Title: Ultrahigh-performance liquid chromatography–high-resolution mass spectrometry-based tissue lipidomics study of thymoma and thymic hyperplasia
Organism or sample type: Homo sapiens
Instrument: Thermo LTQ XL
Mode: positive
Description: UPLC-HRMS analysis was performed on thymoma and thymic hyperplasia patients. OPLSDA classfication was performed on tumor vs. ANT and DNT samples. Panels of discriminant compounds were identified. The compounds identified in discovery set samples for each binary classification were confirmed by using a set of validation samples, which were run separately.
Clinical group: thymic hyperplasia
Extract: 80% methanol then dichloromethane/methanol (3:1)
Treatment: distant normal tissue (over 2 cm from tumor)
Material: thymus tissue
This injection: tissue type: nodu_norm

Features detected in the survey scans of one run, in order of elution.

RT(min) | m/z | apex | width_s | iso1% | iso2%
0.54 | 136.061 | 2.0e4 | 5 | - | -
0.54 | 122.080 | 2.0e4 | 9 | - | -
0.54 | 143.048 | 1.9e4 | 4 | - | -
0.54 | 212.117 | 1.8e4 | 4 | - | -
0.54 | 368.870 | 1.8e4 | 4 | - | -
0.54 | 239.148 | 1.8e4 | 6 | - | -
0.54 | 352.896 | 1.7e4 | 5 | - | -
0.54 | 446.892 | 1.6e4 | 5 | - | -
0.54 | 362.925 | 1.5e4 | 5 | - | -
0.54 | 154.058 | 1.4e4 | 4 | - | -
0.54 | 176.936 | 1.4e4 | 4 | - | -
0.54 | 258.110 | 1.2e4 | 8 | - | -
0.54 | 157.169 | 1.2e4 | 5 | - | -
0.54 | 133.060 | 1.1e4 | 7 | - | -
0.54 | 283.174 | 6.3e3 | 5 | - | -
0.55 | 155.054 | 6.4e4 | 4 | - | -
0.55 | 310.912 | 6.2e4 | 5 | - | -
0.55 | 306.263 | 5.7e4 | 6 | - | -
0.55 | 409.181 | 4.8e4 | 5 | - | -
0.55 | 256.175 | 4.2e4 | 6 | - | -
0.55 | 453.206 | 3.9e4 | 5 | - | -
0.55 | 203.150 | 2.7e4 | 7 | - | -
0.55 | 120.065 | 2.6e4 | 8 | - | -
0.55 | 171.027 | 2.5e4 | 4 | - | -
0.55 | 128.143 | 2.5e4 | 5 | - | -
0.55 | 182.080 | 2.4e4 | 7 | - | -
0.55 | 198.697 | 2.3e4 | 5 | - | -
0.55 | 195.122 | 2.2e4 | 7 | - | -
0.55 | 497.232 | 2.0e4 | 6 | - | -
0.55 | 150.058 | 2.0e4 | 4 | - | -
0.55 | 287.243 | 2.0e4 | 6 | - | -
0.55 | 462.858 | 1.7e4 | 4 | - | -
0.55 | 143.048 | 1.7e4 | 8 | - | -
0.55 | 794.779 | 1.4e4 | 6 | - | -
0.55 | 289.161 | 1.4e4 | 4 | - | -
0.55 | 115.086 | 1.3e4 | 5 | - | -
0.55 | 226.951 | 1.3e4 | 5 | - | -
0.55 | 231.206 | 1.2e4 | 4 | - | -
0.55 | 240.180 | 1.1e4 | 7 | - | -
0.55 | 127.086 | 1.0e4 | 6 | - | -
0.55 | 259.237 | 8.8e3 | 4 | - | -
0.55 | 170.032 | 8.1e3 | 5 | - | -
0.55 | 136.048 | 7.2e3 | 5 | - | -
0.55 | 146.164 | 5.4e3 | 5 | - | -
0.57 | 215.125 | 6.0e4 | 4 | - | -
0.57 | 190.911 | 6.0e4 | 4 | - | -
0.57 | 321.130 | 5.6e4 | 4 | - | -
0.57 | 277.104 | 5.1e4 | 5 | - | -
0.57 | 334.294 | 4.7e4 | 4 | - | -
0.57 | 188.175 | 4.5e4 | 5 | - | -
0.57 | 186.148 | 4.0e4 | 6 | - | -
0.57 | 112.086 | 3.7e4 | 4 | - | -
0.57 | 340.156 | 3.0e4 | 5 | - | -
0.57 | 446.251 | 2.5e4 | 4 | - | -
0.57 | 268.180 | 2.0e4 | 5 | - | -
0.57 | 150.058 | 1.8e4 | 7 | - | -
0.57 | 541.210 | 1.7e4 | 5 | - | -
0.57 | 127.122 | 1.7e4 | 7 | - | -
0.57 | 326.886 | 1.7e4 | 4 | - | -
0.57 | 233.078 | 1.2e4 | 5 | - | -
0.57 | 198.693 | 1.2e4 | 13 | - | -
0.57 | 212.149 | 1.2e4 | 5 | - | -
0.57 | 284.206 | 1.0e4 | 9 | - | -
0.57 | 230.174 | 8.6e3 | 4 | - | -
0.57 | 315.281 | 8.3e3 | 4 | - | -
0.57 | 162.109 | 7.9e3 | 5 | - | -
0.57 | 130.049 | 5.9e3 | 6 | - | -
0.58 | 123.055 | 6.3e4 | 4 | - | -
0.58 | 148.060 | 4.9e4 | 7 | - | -
0.58 | 186.149 | 3.7e4 | 5 | - | -
0.58 | 214.180 | 3.6e4 | 4 | - | -
0.58 | 476.261 | 2.9e4 | 4 | - | -
0.58 | 172.133 | 2.7e4 | 5 | - | -
0.58 | 133.096 | 2.0e4 | 7 | - | -
0.58 | 243.206 | 1.8e4 | 4 | - | -
0.58 | 251.184 | 1.7e4 | 4 | - | -
0.58 | 158.117 | 1.7e4 | 6 | - | -
0.58 | 241.387 | 8.8e3 | 5 | - | -
0.58 | 242.925 | 8.7e3 | 4 | - | -
0.58 | 205.097 | 7.4e3 | 6 | - | -
0.60 | 147.112 | 4.9e4 | 8 | - | -
0.60 | 489.301 | 4.2e4 | 11 | - | -
0.60 | 106.950 | 2.5e4 | 5 | - | -
0.60 | 106.049 | 2.4e4 | 7 | - | -
0.60 | 823.362 | 2.2e4 | 4 | - | -
0.60 | 207.159 | 1.4e4 | 4 | - | -
0.60 | 200.164 | 1.0e4 | 7 | - | -
0.61 | 818.406 | 5.0e4 | 5 | 64 | -
0.61 | 175.119 | 5.0e4 | 9 | - | -
0.61 | 415.200 | 2.3e4 | 6 | - | -
0.61 | 242.211 | 1.6e4 | 6 | - | -
0.61 | 432.281 | 1.5e4 | 9 | - | -
0.61 | 384.306 | 9.9e3 | 4 | - | -
0.63 | 460.285 | 5.3e4 | 10 | 20 | -
0.63 | 460.256 | 5.1e4 | 7 | 24 | -
0.63 | 196.815 | 4.9e4 | 13 | - | -
0.63 | 688.508 | 1.9e4 | 5 | - | -
0.63 | 192.138 | 1.6e4 | 4 | - | -
0.63 | 156.076 | 1.3e4 | 13 | - | -
0.63 | 252.217 | 1.1e4 | 6 | - | -
0.64 | 710.456 | 6.2e4 | 4 | 48 | -
0.64 | 476.274 | 6.2e4 | 7 | - | -
0.64 | 406.350 | 4.0e4 | 6 | - | -
0.64 | 275.290 | 3.7e4 | 6 | - | -
0.64 | 273.493 | 3.6e4 | 4 | - | -
0.64 | 433.251 | 3.4e4 | 6 | - | -
0.64 | 198.702 | 3.1e4 | 4 | - | -
0.64 | 170.066 | 2.7e4 | 16 | - | -
0.64 | 732.500 | 2.6e4 | 5 | 65 | -
0.64 | 296.255 | 2.4e4 | 6 | - | -
0.64 | 478.319 | 2.4e4 | 7 | 35 | -
0.64 | 108.060 | 2.2e4 | 8 | - | -
0.64 | 616.418 | 1.9e4 | 6 | - | -
0.64 | 536.333 | 1.5e4 | 8 | - | -
0.64 | 494.284 | 1.5e4 | 7 | - | -
0.64 | 135.077 | 1.4e4 | 8 | - | -
0.64 | 965.560 | 1.4e4 | 7 | - | -
0.64 | 1142.277 | 1.3e4 | 5 | - | -
0.64 | 196.812 | 1.3e4 | 8 | - | -
0.64 | 537.335 | 1.2e4 | 6 | - | -
0.64 | 534.280 | 9.7e3 | 5 | - | -
0.64 | 151.035 | 8.8e3 | 10 | - | -
0.66 | 851.392 | 4.7e4 | 5 | 46 | -
0.66 | 244.263 | 3.9e4 | 6 | - | -
0.66 | 433.226 | 3.2e4 | 7 | - | -
0.66 | 794.793 | 2.5e4 | 10 | - | -
0.66 | 429.140 | 2.1e4 | 6 | - | -
0.66 | 281.079 | 2.0e4 | 5 | - | -
0.66 | 617.960 | 1.7e4 | 6 | - | -
0.66 | 274.833 | 1.3e4 | 5 | - | -
0.66 | 319.273 | 1.2e4 | 13 | - | -
0.66 | 275.598 | 1.2e4 | 5 | - | -
0.66 | 542.286 | 1.1e4 | 7 | - | -
0.66 | 272.960 | 1.1e4 | 4 | - | -
0.66 | 115.068 | 1.1e4 | 9 | - | -
0.66 | 274.793 | 1.1e4 | 4 | - | -
0.66 | 314.268 | 9.7e3 | 13 | - | -
0.66 | 190.731 | 6.6e3 | 7 | - | -
0.67 | 555.523 | 5.1e4 | 5 | 38 | -
0.67 | 196.818 | 4.9e4 | 4 | - | -
0.67 | 847.456 | 4.0e4 | 6 | - | -
0.67 | 283.741 | 3.7e4 | 14 | - | -
0.67 | 198.699 | 3.1e4 | 10 | - | -
0.67 | 274.711 | 2.9e4 | 5 | - | -
0.67 | 214.252 | 1.9e4 | 4 | - | -
0.67 | 554.527 | 1.6e4 | 4 | - | -
0.67 | 274.772 | 1.3e4 | 6 | - | -
0.67 | 492.269 | 1.3e4 | 8 | - | -
0.67 | 315.288 | 1.1e4 | 5 | - | -
0.67 | 181.122 | 1.0e4 | 10 | - | -
0.67 | 520.314 | 9.9e3 | 7 | - | -
0.67 | 524.423 | 8.7e3 | 5 | - | -
0.67 | 544.299 | 8.0e3 | 6 | - | -
0.69 | 518.284 | 6.8e4 | 6 | 25 | -
0.69 | 274.308 | 5.2e4 | 6 | - | -
0.69 | 274.315 | 4.5e4 | 6 | 27 | -
0.69 | 274.332 | 3.4e4 | 6 | 29 | -
0.69 | 304.299 | 3.4e4 | 6 | - | -
0.69 | 274.188 | 3.0e4 | 6 | - | -
0.69 | 274.360 | 2.9e4 | 6 | - | -
0.69 | 274.197 | 2.7e4 | 4 | - | -
0.69 | 274.363 | 2.6e4 | 5 | - | -
0.69 | 274.352 | 2.3e4 | 6 | - | -
0.69 | 437.173 | 2.3e4 | 6 | - | -
0.69 | 274.345 | 2.3e4 | 4 | - | -
0.69 | 460.298 | 2.2e4 | 10 | - | -
0.69 | 460.247 | 2.1e4 | 4 | - | -
0.69 | 274.203 | 2.0e4 | 9 | - | -
0.69 | 291.242 | 1.8e4 | 5 | - | -
0.69 | 274.395 | 1.6e4 | 4 | - | -
0.69 | 460.236 | 1.6e4 | 10 | - | -
0.69 | 504.292 | 1.5e4 | 9 | - | -
0.69 | 614.438 | 1.4e4 | 4 | - | -
0.69 | 241.393 | 1.3e4 | 6 | - | -
0.69 | 571.495 | 1.3e4 | 5 | - | -
0.69 | 516.269 | 1.2e4 | 9 | - | -
0.69 | 139.122 | 1.1e4 | 10 | - | -
0.70 | 186.221 | 4.1e4 | 4 | - | -
0.70 | 460.303 | 1.5e4 | 9 | - | -
0.70 | 560.332 | 1.2e4 | 7 | - | -
0.70 | 529.324 | 1.1e4 | 9 | - | -
0.70 | 530.230 | 1.0e4 | 13 | - | -
0.70 | 439.189 | 1.0e4 | 5 | - | -
0.70 | 274.756 | 1.0e4 | 6 | - | -
0.70 | 546.315 | 7.6e3 | 7 | - | -
0.72 | 288.289 | 5.2e4 | 6 | 18 | -
0.72 | 297.057 | 3.4e4 | 4 | - | -
0.72 | 145.169 | 2.1e4 | 10 | - | -
0.72 | 686.460 | 1.5e4 | 5 | - | -
0.72 | 474.282 | 1.2e4 | 4 | - | -
0.72 | 528.305 | 1.0e4 | 4 | - | -
0.72 | 368.299 | 8.4e3 | 5 | - | -
0.72 | 253.180 | 7.1e3 | 4 | - | -
0.72 | 184.169 | 5.9e3 | 4 | - | -
0.73 | 278.247 | 4.4e4 | 6 | - | -
0.73 | 294.242 | 3.1e4 | 6 | - | -
0.73 | 332.119 | 1.5e4 | 5 | - | -
0.73 | 313.284 | 1.1e4 | 5 | - | -
0.73 | 676.231 | 9.9e3 | 5 | - | -
0.73 | 114.091 | 7.5e3 | 5 | - | -
0.75 | 220.112 | 6.7e4 | 4 | - | -
0.75 | 280.248 | 3.2e4 | 5 | - | -
0.75 | 294.206 | 2.4e4 | 5 | - | -
0.75 | 339.299 | 2.1e4 | 5 | - | -
0.75 | 117.138 | 1.6e4 | 14 | - | -
0.75 | 716.505 | 1.5e4 | 5 | 42 | -
0.75 | 614.177 | 1.3e4 | 5 | - | -
0.75 | 708.283 | 1.2e4 | 4 | - | -
0.75 | 632.169 | 1.2e4 | 6 | - | -
0.75 | 322.237 | 1.2e4 | 5 | - | -
0.75 | 324.274 | 1.2e4 | 4 | - | -
0.75 | 932.238 | 9.5e3 | 4 | - | -
0.75 | 305.258 | 9.5e3 | 7 | - | -
0.75 | 442.256 | 8.1e3 | 4 | - | -
0.76 | 111.091 | 5.1e4 | 6 | - | -
0.76 | 206.096 | 5.0e4 | 4 | - | -
0.76 | 137.045 | 4.5e4 | 6 | - | -
0.76 | 174.160 | 3.1e4 | 9 | - | -
0.76 | 314.341 | 3.0e4 | 5 | - | -
0.76 | 664.158 | 2.4e4 | 7 | 30 | -
0.76 | 678.211 | 2.3e4 | 10 | 48 | -
0.76 | 620.433 | 2.1e4 | 5 | - | -
0.76 | 619.160 | 2.1e4 | 8 | 38 | -
0.76 | 376.319 | 1.8e4 | 4 | - | -
0.76 | 320.255 | 1.6e4 | 6 | - | -
0.76 | 631.160 | 1.4e4 | 5 | - | -
0.76 | 336.229 | 1.2e4 | 6 | - | -
0.76 | 237.184 | 7.7e3 | 4 | - | -
0.76 | 182.103 | 7.6e3 | 5 | - | -
0.76 | 397.199 | 6.1e3 | 4 | - | -
0.76 | 163.115 | 6.0e3 | 6 | - | -
0.78 | 132.076 | 5.9e4 | 8 | - | -
0.78 | 218.211 | 5.3e4 | 6 | - | -
0.78 | 576.408 | 4.9e4 | 5 | 25 | -
0.78 | 115.122 | 4.6e4 | 7 | - | -
0.78 | 315.300 | 2.6e4 | 5 | - | -
0.78 | 498.257 | 2.4e4 | 5 | - | -
0.78 | 114.066 | 2.1e4 | 6 | - | -
0.78 | 328.356 | 2.0e4 | 4 | - | -
0.78 | 369.346 | 1.6e4 | 5 | - | -
0.78 | 638.327 | 1.5e4 | 6 | - | -
0.78 | 270.243 | 1.4e4 | 6 | - | -
0.78 | 664.461 | 1.2e4 | 5 | - | -
0.78 | 324.216 | 1.1e4 | 6 | - | -
0.78 | 139.050 | 1.1e4 | 6 | - | -
0.78 | 148.060 | 9.6e3 | 6 | - | -
0.78 | 546.279 | 9.2e3 | 4 | - | -
0.78 | 198.696 | 8.6e3 | 6 | - | -
0.78 | 256.175 | 8.3e3 | 6 | - | -
0.78 | 646.146 | 8.3e3 | 5 | - | -
0.78 | 295.227 | 8.2e3 | 6 | - | -
0.78 | 125.107 | 7.8e3 | 10 | - | -
0.78 | 242.284 | 7.6e3 | 4 | - | -
0.78 | 706.205 | 7.5e3 | 6 | - | -
0.78 | 125.986 | 7.0e3 | 6 | - | -
0.78 | 597.337 | 6.4e3 | 5 | - | -
0.78 | 392.286 | 4.8e3 | 7 | - | -
0.78 | 595.377 | 4.0e3 | 7 | - | -
0.79 | 522.280 | 6.1e4 | 5 | - | -
0.79 | 318.240 | 3.2e4 | 5 | - | -
0.79 | 493.312 | 2.8e4 | 6 | - | -
0.79 | 334.213 | 2.0e4 | 5 | - | -
0.79 | 516.386 | 2.0e4 | 4 | - | -
0.79 | 322.273 | 1.8e4 | 5 | - | -
0.79 | 484.381 | 1.8e4 | 6 | - | -
0.79 | 392.315 | 1.5e4 | 6 | - | -
0.79 | 553.310 | 1.2e4 | 4 | - | -
0.79 | 528.409 | 1.1e4 | 5 | - | -
0.79 | 572.434 | 1.0e4 | 6 | - | -
0.79 | 371.362 | 1.0e4 | 6 | - | -
0.79 | 316.320 | 7.9e3 | 4 | - | -
0.79 | 120.065 | 7.3e3 | 5 | - | -
0.79 | 569.522 | 7.0e3 | 6 | - | -
0.79 | 674.502 | 6.9e3 | 5 | - | -
0.79 | 614.327 | 6.7e3 | 4 | - | -
0.79 | 537.338 | 6.1e3 | 4 | - | -
0.79 | 186.148 | 4.9e3 | 8 | - | -
0.81 | 384.310 | 6.8e4 | 4 | - | -
0.81 | 472.362 | 6.4e4 | 5 | - | -
0.81 | 568.337 | 5.3e4 | 6 | 27 | -
0.81 | 449.286 | 3.4e4 | 5 | 22 | -
0.81 | 405.260 | 2.7e4 | 5 | - | -
0.81 | 548.272 | 2.5e4 | 4 | - | -
0.81 | 427.066 | 2.4e4 | 4 | - | -
0.81 | 766.527 | 1.4e4 | 4 | 48 | -
0.81 | 630.475 | 1.1e4 | 4 | - | -
0.81 | 799.325 | 1.1e4 | 5 | - | -
0.81 | 468.309 | 1.0e4 | 6 | - | -
0.81 | 586.450 | 9.3e3 | 5 | - | -
0.81 | 650.135 | 8.7e3 | 7 | - | -
0.81 | 429.403 | 6.5e3 | 6 | - | -
0.81 | 344.315 | 6.5e3 | 6 | - | -
0.81 | 810.553 | 6.1e3 | 4 | - | -
0.81 | 436.339 | 5.6e3 | 6 | - | -
0.82 | 524.272 | 6.2e4 | 5 | - | -
0.82 | 1027.574 | 4.1e4 | 5 | 67 | -
0.82 | 465.259 | 3.1e4 | 6 | - | -
0.82 | 407.136 | 3.0e4 | 5 | - | -
0.82 | 509.285 | 2.5e4 | 6 | 36 | -
0.82 | 678.475 | 2.0e4 | 6 | 34 | -
0.82 | 540.246 | 1.8e4 | 5 | - | -
0.82 | 396.331 | 1.7e4 | 6 | - | -
0.82 | 722.501 | 1.6e4 | 6 | 52 | -
0.82 | 352.305 | 1.5e4 | 6 | - | -
0.82 | 421.233 | 1.5e4 | 6 | - | -
0.82 | 424.340 | 1.4e4 | 5 | - | -
0.82 | 354.336 | 1.4e4 | 8 | - | -
0.82 | 572.254 | 1.4e4 | 7 | - | -
0.82 | 440.356 | 1.3e4 | 6 | - | -
0.82 | 542.423 | 9.0e3 | 5 | - | -
0.84 | 542.320 | 5.5e4 | 6 | 20 | -
0.84 | 418.387 | 3.5e4 | 5 | - | -
0.84 | 1045.623 | 3.0e4 | 5 | 48 | -
0.84 | 977.559 | 2.2e4 | 8 | - | -
0.84 | 953.558 | 1.9e4 | 5 | - | -
0.84 | 284.295 | 1.2e4 | 5 | - | -
0.84 | 1001.555 | 1.1e4 | 6 | 75 | -
0.84 | 566.318 | 9.6e3 | 5 | - | -
0.84 | 415.199 | 5.2e3 | 7 | - | -
0.85 | 570.353 | 5.1e4 | 7 | 36 | -
0.85 | 478.271 | 4.9e4 | 7 | - | -
0.85 | 1039.668 | 4.2e4 | 5 | - | -
0.85 | 546.397 | 3.3e4 | 5 | 24 | -
0.85 | 342.372 | 3.2e4 | 5 | - | -
0.85 | 590.423 | 3.1e4 | 6 | 26 | -
0.85 | 478.241 | 3.1e4 | 6 | - | -
0.85 | 478.354 | 2.7e4 | 6 | - | -
0.85 | 634.450 | 2.6e4 | 5 | 36 | -
0.85 | 558.293 | 2.5e4 | 6 | - | -
0.85 | 530.310 | 2.4e4 | 11 | - | -
0.85 | 308.279 | 1.7e4 | 5 | - | -
0.85 | 125.574 | 1.5e4 | 5 | - | -
0.85 | 567.326 | 1.1e4 | 5 | - | -
0.85 | 498.399 | 1.0e4 | 4 | - | -
0.85 | 390.320 | 9.1e3 | 5 | - | -
0.85 | 276.232 | 8.2e3 | 7 | - | -
0.85 | 122.519 | 7.6e3 | 4 | - | -
0.85 | 934.538 | 7.5e3 | 5 | - | -
0.85 | 454.372 | 6.9e3 | 4 | - | -
0.87 | 284.331 | 6.5e4 | 5 | - | -
0.87 | 479.308 | 4.8e4 | 4 | - | -
0.87 | 337.273 | 3.1e4 | 6 | 29 | -
0.87 | 521.356 | 3.0e4 | 5 | - | -
0.87 | 479.326 | 1.8e4 | 5 | - | -
0.87 | 298.346 | 1.0e4 | 4 | - | -
0.87 | 1041.678 | 9.6e3 | 6 | - | -
0.87 | 611.352 | 8.8e3 | 5 | - | -
0.87 | 528.288 | 6.9e3 | 4 | - | -
0.88 | 106.288 | 5.4e4 | 4 | - | -
0.88 | 548.254 | 4.3e4 | 6 | 28 | -
0.88 | 196.817 | 3.9e4 | 8 | - | -
0.88 | 119.574 | 3.3e4 | 7 | - | -
0.88 | 502.316 | 2.8e4 | 6 | - | -
0.88 | 130.086 | 2.1e4 | 8 | - | -
0.88 | 460.279 | 2.0e4 | 9 | 42 | -
0.88 | 198.700 | 2.0e4 | 9 | - | -
0.88 | 520.387 | 1.8e4 | 5 | - | -
0.88 | 794.799 | 1.5e4 | 14 | - | -
0.88 | 1047.635 | 1.5e4 | 6 | 58 | -
0.88 | 929.560 | 1.4e4 | 5 | - | -
0.88 | 198.705 | 1.4e4 | 11 | - | -
0.88 | 520.404 | 1.4e4 | 5 | - | -
0.88 | 429.156 | 1.3e4 | 9 | - | -
0.88 | 479.256 | 1.1e4 | 4 | - | -
0.88 | 965.595 | 1.0e4 | 14 | - | -
0.88 | 617.982 | 9.9e3 | 14 | - | -
0.88 | 119.825 | 9.8e3 | 5 | - | -
0.88 | 241.401 | 8.8e3 | 7 | - | -
0.88 | 548.333 | 8.1e3 | 5 | - | -
0.88 | 287.221 | 8.1e3 | 4 | - | -
0.88 | 196.897 | 6.6e3 | 13 | - | -
0.90 | 198.702 | 2.7e4 | 11 | - | -
0.90 | 516.248 | 2.6e4 | 6 | - | -
0.90 | 644.491 | 2.1e4 | 5 | 47 | -
0.90 | 458.347 | 2.0e4 | 5 | - | -
0.90 | 400.341 | 1.9e4 | 5 | - | -
0.90 | 506.286 | 1.5e4 | 6 | - | -
0.90 | 688.517 | 1.4e4 | 9 | - | -
0.90 | 414.320 | 1.2e4 | 6 | - | -
0.90 | 732.543 | 1.1e4 | 6 | - | -
0.90 | 577.368 | 1.1e4 | 4 | - | -
0.90 | 562.244 | 9.3e3 | 5 | - | -
0.90 | 304.247 | 8.1e3 | 4 | - | -
0.90 | 492.306 | 7.8e3 | 7 | - | -
0.90 | 366.321 | 7.7e3 | 5 | - | -
0.90 | 1142.283 | 6.4e3 | 14 | - | -
0.90 | 337.262 | 6.3e3 | 5 | - | -
0.90 | 196.738 | 6.0e3 | 13 | - | -
0.90 | 550.288 | 5.5e3 | 5 | - | -
0.91 | 286.310 | 6.1e4 | 5 | - | -
0.91 | 982.594 | 5.5e4 | 5 | - | -
0.91 | 600.465 | 5.0e4 | 4 | 20 | -
0.91 | 481.154 | 2.2e4 | 5 | - | -
0.91 | 1001.577 | 1.7e4 | 7 | - | -
0.91 | 466.292 | 1.5e4 | 5 | - | -
0.91 | 320.258 | 1.2e4 | 5 | - | -
0.91 | 370.294 | 1.2e4 | 5 | - | -
0.91 | 533.341 | 9.5e3 | 4 | - | -
0.91 | 479.509 | 7.6e3 | 4 | - | -
0.93 | 512.414 | 7.0e4 | 5 | 22 | -
